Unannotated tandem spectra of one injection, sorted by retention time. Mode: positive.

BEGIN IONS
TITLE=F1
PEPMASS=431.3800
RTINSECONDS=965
165.1182 100
166.1123 70
167.0951 34
205.1515 19
206.1371 20
311.3163 14
402.4040 25
403.4018 22
412.3262 28
413.4287 37
END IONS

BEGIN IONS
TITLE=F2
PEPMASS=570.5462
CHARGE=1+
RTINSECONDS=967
135.1014 7
225.2276 44
272.3009 100
328.3426 16
496.5189 14
END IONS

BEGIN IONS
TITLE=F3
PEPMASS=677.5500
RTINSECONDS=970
184.0741 100
185.0422 29
186.0196 12
658.6146 4
659.5894 13
END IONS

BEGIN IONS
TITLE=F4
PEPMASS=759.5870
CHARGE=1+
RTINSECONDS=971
281.1805 48
504.2167 40
571.4390 34
629.4937 100
635.4373 47
699.6686 61
701.5678 35
724.6199 39
741.6866 84
742.6000 48
END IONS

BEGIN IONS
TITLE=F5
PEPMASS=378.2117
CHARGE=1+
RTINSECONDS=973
97.1264 31
99.0846 53
101.1263 20
112.9870 31
141.1140 17
156.9717 38
248.2077 35
318.2393 19
360.2773 100
361.1871 72
END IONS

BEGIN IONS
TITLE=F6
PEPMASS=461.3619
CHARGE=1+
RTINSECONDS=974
85.1125 44
99.1110 43
141.1527 100
155.1031 57
289.1289 92
303.1212 79
307.1740 53
321.1983 49
443.2202 35
461.3661 63
END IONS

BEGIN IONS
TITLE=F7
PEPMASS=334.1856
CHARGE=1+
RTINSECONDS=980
101.0806 35
115.0807 29
169.0527 19
171.1315 29
204.2214 19
215.1811 32
274.2291 27
299.3145 29
316.2589 86
317.2408 100
END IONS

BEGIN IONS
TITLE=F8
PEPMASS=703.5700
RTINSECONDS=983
184.0476 100
185.0162 21
186.0702 4
684.6226 12
685.6411 6
END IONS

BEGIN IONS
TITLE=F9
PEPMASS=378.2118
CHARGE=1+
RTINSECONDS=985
97.1347 47
99.0379 58
101.0023 45
115.0520 55
157.0503 48
248.2199 34
343.2489 33
360.3572 100
361.3097 88
369.0521 35
END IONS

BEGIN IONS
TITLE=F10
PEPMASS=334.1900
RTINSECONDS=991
101.1127 39
113.1001 37
157.0870 20
167.1651 22
169.1733 24
171.1592 30
215.1435 27
299.2656 23
316.2149 85
317.2060 100
END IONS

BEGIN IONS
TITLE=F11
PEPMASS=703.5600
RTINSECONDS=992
184.0733 100
185.0635 28
186.0748 9
684.6918 6
685.6844 12
END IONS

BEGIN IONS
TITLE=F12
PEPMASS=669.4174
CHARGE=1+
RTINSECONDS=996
283.3508 23
311.3492 28
383.2218 25
425.2953 16
539.3456 27
581.5232 18
609.4885 22
611.4340 100
651.4793 49
652.5648 19
END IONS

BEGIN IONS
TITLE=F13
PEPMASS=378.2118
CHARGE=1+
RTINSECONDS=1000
97.1084 38
99.1222 34
101.1057 35
113.0737 35
115.1382 48
141.1087 38
157.0861 52
248.1542 45
360.3703 97
361.2134 100
END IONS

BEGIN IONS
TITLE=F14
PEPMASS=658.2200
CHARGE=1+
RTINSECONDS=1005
163.0607 7
237.0791 100
238.0797 30
239.0759 40
311.0981 6
312.0983 3
313.0961 5
END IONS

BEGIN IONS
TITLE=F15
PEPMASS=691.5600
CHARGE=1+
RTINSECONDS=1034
124.9997 4
184.0733 100
185.0769 26
186.0776 10
END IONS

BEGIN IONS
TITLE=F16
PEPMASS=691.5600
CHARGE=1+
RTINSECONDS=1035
184.0646 100
185.0630 30
186.0717 9
592.5867 3
593.5778 4
672.6838 5
673.6272 11
END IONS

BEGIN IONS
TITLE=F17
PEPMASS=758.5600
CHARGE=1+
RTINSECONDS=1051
184.0403 100
185.0409 25
186.0632 7
758.5664 5
END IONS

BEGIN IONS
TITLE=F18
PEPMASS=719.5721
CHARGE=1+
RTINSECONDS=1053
184.0557 100
595.5223 14
701.5821 18
719.5717 2
END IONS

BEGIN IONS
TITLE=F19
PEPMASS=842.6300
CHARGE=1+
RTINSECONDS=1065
464.3772 13
502.4209 19
659.6089 14
782.5936 20
783.5964 36
784.7471 50
804.6512 100
805.7405 31
824.6620 26
825.6357 21
END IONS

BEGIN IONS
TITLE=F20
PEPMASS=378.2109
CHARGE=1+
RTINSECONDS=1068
97.1322 39
99.0743 61
113.0163 32
115.1307 30
123.1437 29
141.1614 30
157.0481 34
248.2250 26
360.3087 88
361.1752 100
END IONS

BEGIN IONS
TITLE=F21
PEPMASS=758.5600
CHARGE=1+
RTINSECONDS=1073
184.0734 100
185.0348 23
186.0529 6
END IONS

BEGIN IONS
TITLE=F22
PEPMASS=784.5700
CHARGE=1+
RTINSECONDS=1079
184.0573 100
185.0365 16
186.0209 2
724.5077 7
725.4815 4
END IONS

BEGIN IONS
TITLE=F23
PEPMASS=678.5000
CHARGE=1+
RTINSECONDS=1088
95.0853 6
109.1012 4
184.0732 57
291.2316 3
311.2942 13
323.2578 7
535.4728 10
536.4741 11
537.4781 100
678.4974 9
END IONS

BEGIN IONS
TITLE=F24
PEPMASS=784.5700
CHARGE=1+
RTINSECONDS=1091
184.0707 100
185.0325 17
END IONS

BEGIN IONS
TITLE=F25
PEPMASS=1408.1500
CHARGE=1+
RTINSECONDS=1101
685.6169 2
686.6473 2
703.7205 90
704.5856 100
705.4979 22
717.6286 4
718.6398 5
886.7251 60
887.6625 82
888.6208 20
END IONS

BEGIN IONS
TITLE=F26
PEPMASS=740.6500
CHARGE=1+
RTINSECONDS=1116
184.0163 100
185.0040 23
186.0307 8
599.5650 5
710.8925 10
721.6988 3
722.6866 14
END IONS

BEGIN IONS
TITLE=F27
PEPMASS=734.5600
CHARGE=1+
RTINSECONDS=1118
184.0660 100
185.0536 27
186.0608 10
END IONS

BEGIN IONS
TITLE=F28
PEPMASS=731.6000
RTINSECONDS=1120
184.0845 100
185.0341 33
186.1893 12
237.1075 11
238.1997 4
681.3469 6
682.2088 100
683.2969 8
713.6794 23
END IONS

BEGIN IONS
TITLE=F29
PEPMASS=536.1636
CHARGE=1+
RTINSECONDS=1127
147.0656 15
149.0449 54
221.0845 14
281.0508 100
299.0616 71
326.9656 16
341.0179 15
344.9763 22
359.0282 11
415.0364 37
END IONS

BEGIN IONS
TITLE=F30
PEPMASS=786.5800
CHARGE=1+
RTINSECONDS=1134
124.9997 5
184.0732 100
185.0768 39
186.0775 35
187.0810 6
645.4844 5
END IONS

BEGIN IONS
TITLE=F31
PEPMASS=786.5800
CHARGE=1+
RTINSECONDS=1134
184.0443 100
185.0256 36
186.0463 28
187.1153 6
645.5205 15
743.4773 19
END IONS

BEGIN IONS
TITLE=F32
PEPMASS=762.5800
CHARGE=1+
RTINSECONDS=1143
124.9998 4
184.0732 100
185.0769 43
186.0776 46
187.0809 11
END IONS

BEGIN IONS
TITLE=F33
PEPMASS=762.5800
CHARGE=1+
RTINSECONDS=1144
184.0449 100
185.0689 43
186.0325 47
187.0648 11
END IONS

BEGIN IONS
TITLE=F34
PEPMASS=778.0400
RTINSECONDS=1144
478.4023 30
490.3759 12
502.3479 28
575.6904 4
576.6676 4
637.5438 10
638.1753 5
649.6836 100
718.7738 4
748.6170 6
END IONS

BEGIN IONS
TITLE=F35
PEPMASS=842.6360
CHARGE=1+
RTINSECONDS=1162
135.8563 5
146.9819 39
184.0731 82
222.7601 5
247.2375 6
371.3430 5
449.1617 5
637.5219 18
659.5017 100
783.4940 15
END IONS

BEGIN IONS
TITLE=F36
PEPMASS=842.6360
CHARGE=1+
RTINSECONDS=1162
659.5981 11
783.5862 100
784.6654 57
END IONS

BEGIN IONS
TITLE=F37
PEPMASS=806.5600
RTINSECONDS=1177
146.9819 42
184.0733 3
491.2537 3
601.5190 23
623.5012 100
747.4935 56
806.5676 34
END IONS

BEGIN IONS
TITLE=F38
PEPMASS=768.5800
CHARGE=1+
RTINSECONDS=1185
184.0813 100
185.0381 19
186.0334 3
526.3509 4
527.3668 8
END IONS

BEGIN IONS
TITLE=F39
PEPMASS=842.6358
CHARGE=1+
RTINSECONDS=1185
184.0937 15
550.3592 4
659.6043 8
782.8898 20
783.6672 54
784.7115 100
812.6100 2
818.8769 2
825.7433 2
END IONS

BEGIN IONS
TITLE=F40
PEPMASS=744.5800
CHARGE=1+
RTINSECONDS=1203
184.0703 100
185.0458 23
186.0370 6
502.3000 2
503.3461 5
504.3721 4
END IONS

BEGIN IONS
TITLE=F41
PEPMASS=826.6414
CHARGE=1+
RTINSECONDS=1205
184.1249 17
464.4422 19
589.5612 10
643.7100 12
767.5562 100
768.6609 83
794.7488 21
796.5607 13
808.5013 20
809.7247 13
END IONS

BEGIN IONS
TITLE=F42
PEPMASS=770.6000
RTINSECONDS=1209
184.0033 100
185.0206 20
186.0502 4
END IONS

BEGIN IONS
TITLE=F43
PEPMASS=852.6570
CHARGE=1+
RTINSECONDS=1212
669.7436 7
735.7518 25
768.0236 8
792.6074 17
793.6547 100
794.7451 79
817.7023 15
820.6520 10
834.9717 9
843.4634 9
END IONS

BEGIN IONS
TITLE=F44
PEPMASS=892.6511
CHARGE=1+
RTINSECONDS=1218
490.4962 2
761.6546 10
832.6965 4
833.6584 8
834.6981 100
874.7426 5
END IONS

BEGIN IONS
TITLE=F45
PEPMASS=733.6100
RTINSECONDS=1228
184.0889 100
185.1031 26
186.0858 12
715.7277 19
END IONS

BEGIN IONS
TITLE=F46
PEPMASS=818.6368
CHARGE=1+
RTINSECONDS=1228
184.0524 23
504.3036 2
689.8901 4
758.6351 2
759.5856 22
760.7817 100
783.4927 2
801.6732 2
END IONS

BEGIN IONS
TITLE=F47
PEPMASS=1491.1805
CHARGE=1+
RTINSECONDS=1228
731.7290 56
732.7230 39
745.6931 3
746.7453 2
760.7137 72
761.7246 49
774.7183 9
775.7711 7
943.7928 100
944.7831 86
END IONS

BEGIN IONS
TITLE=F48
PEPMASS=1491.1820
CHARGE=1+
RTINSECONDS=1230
731.7136 51
745.8497 3
760.7220 67
774.7322 9
943.7728 100
END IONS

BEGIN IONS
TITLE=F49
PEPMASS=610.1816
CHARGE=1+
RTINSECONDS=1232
149.0449 14
221.0845 31
239.0948 9
266.9992 10
281.0509 19
285.0095 21
299.0616 14
355.0699 100
400.9846 15
415.0366 11
END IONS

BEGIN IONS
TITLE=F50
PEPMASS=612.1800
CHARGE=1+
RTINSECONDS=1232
149.0448 34
221.0843 50
281.0508 27
285.0093 38
287.0065 27
299.0613 20
355.0697 72
356.0704 54
357.0675 100
402.9825 27
END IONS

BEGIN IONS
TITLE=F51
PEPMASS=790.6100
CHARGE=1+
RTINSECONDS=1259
124.9998 3
184.0732 100
185.0768 39
186.0776 41
187.0809 8
END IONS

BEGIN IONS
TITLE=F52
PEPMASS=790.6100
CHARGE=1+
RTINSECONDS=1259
184.0898 100
185.0443 41
186.0222 36
187.0562 10
END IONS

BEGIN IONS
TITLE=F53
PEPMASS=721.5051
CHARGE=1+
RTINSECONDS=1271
143.9754 5
180.1080 5
184.0731 100
185.0773 11
230.7776 7
237.1107 5
280.3008 11
420.9471 6
669.8240 7
704.3403 7
END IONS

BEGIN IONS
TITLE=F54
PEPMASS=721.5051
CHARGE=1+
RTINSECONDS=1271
184.1519 100
185.0757 14
280.2809 22
575.5897 13
580.6395 21
597.5953 26
661.6447 16
663.4589 43
686.1503 23
703.3414 16
END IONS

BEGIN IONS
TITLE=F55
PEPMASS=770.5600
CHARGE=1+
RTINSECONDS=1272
124.9997 3
146.9816 11
184.0732 100
185.0767 3
341.3055 7
342.3080 10
343.3103 6
565.5179 5
587.5020 6
629.5416 18
END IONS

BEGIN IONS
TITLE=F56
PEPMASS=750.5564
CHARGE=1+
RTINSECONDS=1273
124.9993 2
146.9818 14
184.0732 100
185.0770 21
186.0771 7
387.2872 3
604.5361 4
625.5150 3
626.5186 6
END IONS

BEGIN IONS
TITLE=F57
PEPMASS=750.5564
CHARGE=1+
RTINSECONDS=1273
184.0699 98
185.0496 20
364.2747 16
390.2954 22
392.3801 17
625.6218 100
626.6320 82
663.5561 11
707.6216 8
732.7443 8
END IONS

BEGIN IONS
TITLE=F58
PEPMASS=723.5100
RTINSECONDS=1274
184.0350 12
598.6255 18
599.5058 56
603.7271 5
625.6283 20
663.4982 54
664.4726 100
665.5058 7
705.4064 20
706.5607 15
END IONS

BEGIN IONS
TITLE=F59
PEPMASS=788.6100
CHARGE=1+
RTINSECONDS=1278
184.0794 100
185.0568 18
186.0456 3
END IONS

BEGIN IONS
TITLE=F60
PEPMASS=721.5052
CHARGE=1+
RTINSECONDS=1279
124.9999 2
184.0732 100
185.0768 32
186.0777 16
END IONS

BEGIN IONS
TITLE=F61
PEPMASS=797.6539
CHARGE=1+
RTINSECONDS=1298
184.0746 78
185.0320 7
414.2992 4
657.6011 15
675.5854 12
738.5930 5
739.5731 4
755.5579 100
779.6770 6
780.7065 9
END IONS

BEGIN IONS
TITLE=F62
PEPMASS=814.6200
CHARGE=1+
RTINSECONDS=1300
184.0740 100
185.0461 17
186.0537 3
771.6588 8
END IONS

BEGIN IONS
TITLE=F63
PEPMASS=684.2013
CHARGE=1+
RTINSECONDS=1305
149.0449 28
221.0845 46
225.0430 30
281.0510 18
285.0095 17
341.0179 100
355.0699 69
359.0282 77
400.9846 17
429.0887 42
END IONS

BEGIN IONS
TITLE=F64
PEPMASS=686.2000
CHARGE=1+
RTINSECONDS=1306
149.0447 55
221.0842 70
341.0174 100
342.0179 63
343.0155 96
355.0697 68
357.0674 65
359.0280 73
361.0258 77
431.0868 50
END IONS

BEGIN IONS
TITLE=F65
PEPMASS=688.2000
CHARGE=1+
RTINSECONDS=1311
343.0960 12
344.1303 7
356.1093 8
357.1123 24
359.0935 12
429.2617 16
430.1682 24
431.1421 91
432.1492 59
433.1410 100
END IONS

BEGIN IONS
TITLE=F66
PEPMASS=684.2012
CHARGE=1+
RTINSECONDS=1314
149.0449 28
221.0845 43
225.0430 26
281.0510 17
285.0094 18
341.0178 100
355.0699 66
359.0283 76
400.9848 15
429.0886 41
END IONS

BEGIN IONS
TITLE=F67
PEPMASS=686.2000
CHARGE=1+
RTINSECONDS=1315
149.0446 53
221.0842 72
341.0181 87
342.0179 42
343.0154 100
355.0693 64
357.0674 76
359.0282 70
361.0252 72
431.0877 50
END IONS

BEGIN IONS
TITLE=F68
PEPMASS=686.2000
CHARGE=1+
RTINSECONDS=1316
340.9228 11
341.9545 4
343.0579 9
355.1364 14
356.1010 8
357.1027 20
429.0907 48
430.0847 37
431.0873 100
669.3991 9
END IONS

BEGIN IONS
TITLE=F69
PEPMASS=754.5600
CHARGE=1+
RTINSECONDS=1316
361.3008 14
362.3230 26
363.2899 15
392.3398 70
393.3378 100
394.3282 63
613.6240 4
695.6272 2
735.6536 7
736.6392 49
END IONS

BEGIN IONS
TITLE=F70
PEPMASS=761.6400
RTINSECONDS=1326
184.0750 100
185.0742 29
186.1231 10
742.6763 4
743.8431 16
END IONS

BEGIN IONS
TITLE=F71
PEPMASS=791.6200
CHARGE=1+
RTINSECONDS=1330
124.9997 4
184.0732 100
185.0768 29
186.0775 16
END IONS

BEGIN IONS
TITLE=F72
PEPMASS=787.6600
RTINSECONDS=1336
184.0502 100
185.0643 27
186.0467 7
768.8309 3
769.7313 23
END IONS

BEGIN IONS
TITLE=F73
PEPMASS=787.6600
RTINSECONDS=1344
184.0465 100
185.0752 20
186.0705 6
768.8287 7
769.7708 15
787.6536 2
END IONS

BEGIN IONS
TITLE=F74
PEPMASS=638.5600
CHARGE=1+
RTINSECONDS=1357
282.2754 7
283.2630 100
311.2940 82
337.2738 6
338.2777 12
339.2785 8
340.2922 14
341.2949 9
582.2486 18
603.5247 14
END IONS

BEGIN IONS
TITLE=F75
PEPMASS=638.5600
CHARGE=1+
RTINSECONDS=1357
283.2992 9
311.3174 9
337.3100 7
338.3021 14
339.2970 18
340.2828 18
341.2755 11
603.6030 92
620.6970 17
621.6190 100
END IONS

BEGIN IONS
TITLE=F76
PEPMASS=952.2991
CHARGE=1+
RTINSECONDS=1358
237.0938 13
311.1304 2
607.2205 3
681.2139 6
902.3903 12
903.3224 100
END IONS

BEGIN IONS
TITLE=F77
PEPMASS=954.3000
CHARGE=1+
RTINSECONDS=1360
163.0604 5
207.0683 2
223.0639 4
237.0790 100
238.0796 25
239.0757 18
311.0977 6
END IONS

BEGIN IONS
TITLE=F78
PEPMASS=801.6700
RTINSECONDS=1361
184.0438 100
185.0486 16
186.0247 3
782.7169 14
783.7141 11
END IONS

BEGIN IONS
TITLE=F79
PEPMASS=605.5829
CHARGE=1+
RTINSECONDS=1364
299.2899 52
345.7568 4
346.3862 42
569.6857 4
570.6609 61
587.1877 4
588.6047 100
605.5822 7
END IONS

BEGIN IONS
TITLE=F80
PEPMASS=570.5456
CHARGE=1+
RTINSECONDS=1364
135.1398 8
137.1688 5
149.1721 6
225.2293 48
271.3358 10
272.3219 100
299.2837 52
496.5844 9
553.4719 5
END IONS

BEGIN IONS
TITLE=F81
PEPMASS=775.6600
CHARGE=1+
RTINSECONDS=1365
184.0725 100
185.0195 20
186.0469 4
756.7480 15
757.7422 8
END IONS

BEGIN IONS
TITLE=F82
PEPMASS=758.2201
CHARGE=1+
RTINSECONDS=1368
149.0449 56
221.0845 47
225.0430 28
281.0509 100
299.0616 72
341.0178 69
355.0699 45
359.0282 52
415.0365 56
429.0890 18
END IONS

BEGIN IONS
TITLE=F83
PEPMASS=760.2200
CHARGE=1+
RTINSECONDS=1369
149.0447 100
184.0731 65
221.0841 63
281.0505 99
283.0480 49
299.0612 74
341.0171 55
343.0150 47
359.0279 46
417.0341 43
END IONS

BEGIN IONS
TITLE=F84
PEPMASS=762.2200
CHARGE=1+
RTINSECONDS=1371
149.0447 44
184.0730 96
281.0506 32
283.0479 42
299.0613 28
301.0585 34
343.0156 31
361.0256 26
417.0337 24
638.5839 100
END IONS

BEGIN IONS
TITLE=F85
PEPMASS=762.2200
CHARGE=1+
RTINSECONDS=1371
281.0736 30
282.0523 23
283.0687 36
431.1457 23
432.1128 14
433.1126 20
505.1597 36
506.1420 27
507.1597 46
638.6797 100
END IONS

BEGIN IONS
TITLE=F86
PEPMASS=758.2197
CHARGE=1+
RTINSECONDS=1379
149.0449 13
184.0733 100
221.0845 11
225.0431 6
281.0509 18
299.0616 13
341.0179 13
355.0699 9
359.0285 11
415.0363 10
END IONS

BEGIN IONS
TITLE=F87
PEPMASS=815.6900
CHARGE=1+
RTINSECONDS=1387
184.0633 100
185.0476 27
186.0571 9
690.7491 4
691.6887 6
755.6759 5
756.7949 6
785.4695 2
796.7129 4
797.8156 33
END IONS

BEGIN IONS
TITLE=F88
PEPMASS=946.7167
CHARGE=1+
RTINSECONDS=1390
121.1018 14
184.0731 53
264.2679 100
607.2723 12
649.9550 13
652.6058 32
653.6176 20
767.9393 11
776.5886 21
922.9260 11
END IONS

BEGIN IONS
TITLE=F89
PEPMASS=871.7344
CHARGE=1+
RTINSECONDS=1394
633.3137 14
687.7163 5
688.6491 100
689.6790 6
811.9313 6
812.6519 54
813.8439 34
836.9619 4
841.8691 5
853.9435 13
END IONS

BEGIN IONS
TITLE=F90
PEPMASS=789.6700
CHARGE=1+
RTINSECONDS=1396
184.0667 100
185.0255 17
186.0197 3
770.7135 15
771.7072 8
END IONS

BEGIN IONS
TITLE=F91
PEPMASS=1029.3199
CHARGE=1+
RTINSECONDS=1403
163.0590 3
223.0633 5
237.0789 100
238.0795 36
239.0758 23
240.0757 3
311.0992 3
313.0956 3
873.2134 3
1000.0043 3
END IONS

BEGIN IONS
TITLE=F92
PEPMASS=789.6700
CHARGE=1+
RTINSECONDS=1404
184.0803 100
185.0729 19
186.0722 5
770.7959 11
771.8061 13
END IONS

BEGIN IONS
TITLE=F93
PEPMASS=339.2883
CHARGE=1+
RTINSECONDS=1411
81.0725 15
95.0798 25
97.0808 12
109.0799 16
121.1459 18
135.0986 22
149.0794 18
247.2527 53
265.2421 100
321.2524 13
END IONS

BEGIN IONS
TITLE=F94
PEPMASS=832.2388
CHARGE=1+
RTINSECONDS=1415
149.0449 30
221.0844 45
225.0430 17
281.0509 47
285.0094 19
299.0616 32
341.0179 24
355.0699 100
359.0282 19
415.0364 24
END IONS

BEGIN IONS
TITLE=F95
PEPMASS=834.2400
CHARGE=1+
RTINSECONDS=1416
149.0447 47
221.0842 63
225.0425 24
239.0946 21
281.0508 57
285.0095 25
299.0614 38
355.0695 100
356.0702 44
357.0674 71
END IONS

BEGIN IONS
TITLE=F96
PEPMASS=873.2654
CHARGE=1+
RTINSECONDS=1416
688.9068 8
689.6835 31
690.6286 26
785.7299 7
813.5305 100
814.6002 56
838.7930 8
855.0410 28
855.8046 30
856.6841 11
END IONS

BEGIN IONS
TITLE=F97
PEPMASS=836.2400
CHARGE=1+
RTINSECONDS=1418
146.9816 11
149.0446 3
221.0841 3
355.0687 3
356.0696 3
357.0680 8
652.5999 100
653.6046 16
776.5925 36
777.5958 7
END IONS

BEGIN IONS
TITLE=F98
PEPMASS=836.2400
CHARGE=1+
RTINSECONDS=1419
355.0982 5
356.0817 5
357.0842 11
358.0699 4
359.1401 3
505.1818 2
652.7306 3
776.6510 100
777.6509 45
END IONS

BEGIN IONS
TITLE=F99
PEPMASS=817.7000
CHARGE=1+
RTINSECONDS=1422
184.0037 100
185.0244 28
186.0258 9
693.7230 2
757.5020 3
760.7640 6
761.6653 51
774.5184 3
798.7474 3
799.7336 16
END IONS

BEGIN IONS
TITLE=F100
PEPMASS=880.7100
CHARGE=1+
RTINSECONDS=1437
184.0750 100
185.0335 16
186.0462 3
593.5084 3
696.7820 2
820.6717 3
821.7141 2
END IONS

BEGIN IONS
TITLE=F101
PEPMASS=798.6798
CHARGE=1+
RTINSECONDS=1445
124.9993 4
184.0732 100
185.0768 7
250.2489 2
264.2688 28
278.2833 3
282.2789 2
614.6254 2
615.6260 2
END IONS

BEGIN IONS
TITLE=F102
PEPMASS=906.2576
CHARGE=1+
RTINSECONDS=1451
149.0449 45
184.0733 27
221.0844 69
225.0429 36
281.0509 48
299.0615 33
341.0178 77
355.0699 100
359.0282 58
429.0886 32
END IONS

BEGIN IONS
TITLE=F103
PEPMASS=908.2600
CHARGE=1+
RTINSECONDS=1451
149.0447 67
221.0843 100
225.0427 47
281.0505 51
341.0173 75
343.0155 43
355.0695 85
356.0701 43
357.0673 58
359.0280 59
END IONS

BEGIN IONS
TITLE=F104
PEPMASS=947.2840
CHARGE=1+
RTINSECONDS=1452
548.5873 53
816.0008 26
837.7190 42
864.7614 32
886.4086 34
887.6763 37
910.9299 25
911.7543 41
928.9241 100
929.9329 99
END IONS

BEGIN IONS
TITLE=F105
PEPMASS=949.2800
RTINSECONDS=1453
657.1073 24
837.7349 83
838.7236 26
863.8101 77
865.0891 31
867.8389 19
889.7106 47
891.6873 50
913.9484 24
931.8909 100
END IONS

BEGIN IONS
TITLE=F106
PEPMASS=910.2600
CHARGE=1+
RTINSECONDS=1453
149.0447 89
221.0845 97
281.0503 61
341.0172 54
343.0156 81
355.0695 82
356.0701 67
357.0676 100
359.0317 48
361.0261 68
END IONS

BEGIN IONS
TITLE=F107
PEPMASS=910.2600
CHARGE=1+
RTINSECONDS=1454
355.0650 30
356.1105 32
357.0455 38
358.0349 16
429.0885 44
430.1063 48
431.0812 100
432.0792 49
433.0829 33
891.6571 15
END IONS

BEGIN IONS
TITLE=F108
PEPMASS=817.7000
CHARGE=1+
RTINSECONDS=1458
184.0498 100
185.0503 29
186.0562 10
798.9158 2
799.7565 29
END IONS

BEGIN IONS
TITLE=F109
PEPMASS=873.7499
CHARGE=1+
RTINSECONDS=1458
634.6588 25
635.4634 97
690.4644 100
814.7141 35
815.6801 34
837.8092 87
838.7951 49
855.3297 59
856.0592 96
856.9108 28
END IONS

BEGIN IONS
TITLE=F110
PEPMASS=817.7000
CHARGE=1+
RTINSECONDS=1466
184.1086 100
185.0833 25
186.0923 8
798.9825 2
799.8489 30
END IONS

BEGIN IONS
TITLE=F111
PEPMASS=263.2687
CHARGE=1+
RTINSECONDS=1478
132.1382 100
END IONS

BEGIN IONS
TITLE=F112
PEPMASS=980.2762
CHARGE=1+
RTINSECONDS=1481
149.0448 71
221.0842 89
225.0427 50
281.0507 100
285.0092 29
299.0613 65
341.0176 84
355.0696 87
359.0281 69
415.0360 45
END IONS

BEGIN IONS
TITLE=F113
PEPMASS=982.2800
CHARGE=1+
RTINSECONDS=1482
149.0448 84
221.0842 100
225.0429 58
281.0505 96
282.0511 34
299.0609 64
341.0176 68
343.0152 35
355.0697 75
359.0276 54
END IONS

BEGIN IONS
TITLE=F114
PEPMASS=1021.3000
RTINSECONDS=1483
663.7967 29
839.8500 28
847.8393 25
851.9171 34
853.2137 41
947.7955 34
960.7706 61
961.8940 49
963.7481 69
1003.3304 100
END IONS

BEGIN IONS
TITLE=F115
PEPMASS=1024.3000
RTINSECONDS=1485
574.5029 38
744.6295 24
755.6037 22
863.1968 24
866.2385 22
964.0588 31
965.0153 30
966.8662 31
979.8957 23
1006.9622 100
END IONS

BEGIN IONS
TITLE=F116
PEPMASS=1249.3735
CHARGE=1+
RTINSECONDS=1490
163.0605 7
207.0680 7
223.0629 12
225.0440 5
237.0790 100
238.0794 22
239.0767 9
281.0547 4
311.1001 5
1157.0619 4
END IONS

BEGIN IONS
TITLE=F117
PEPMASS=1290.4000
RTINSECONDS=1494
705.5042 49
835.9863 44
902.9442 44
907.9611 46
929.1771 64
1202.1787 65
1230.3883 43
1252.8673 51
1254.2209 73
1272.1942 100
END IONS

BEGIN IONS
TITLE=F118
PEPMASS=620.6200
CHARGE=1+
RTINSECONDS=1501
250.2531 20
251.2564 18
252.2697 12
253.2720 12
264.2686 99
265.2718 100
266.2782 15
282.2790 23
283.2825 22
602.6226 11
END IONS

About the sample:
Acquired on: LTQ Velos ETD
Sample: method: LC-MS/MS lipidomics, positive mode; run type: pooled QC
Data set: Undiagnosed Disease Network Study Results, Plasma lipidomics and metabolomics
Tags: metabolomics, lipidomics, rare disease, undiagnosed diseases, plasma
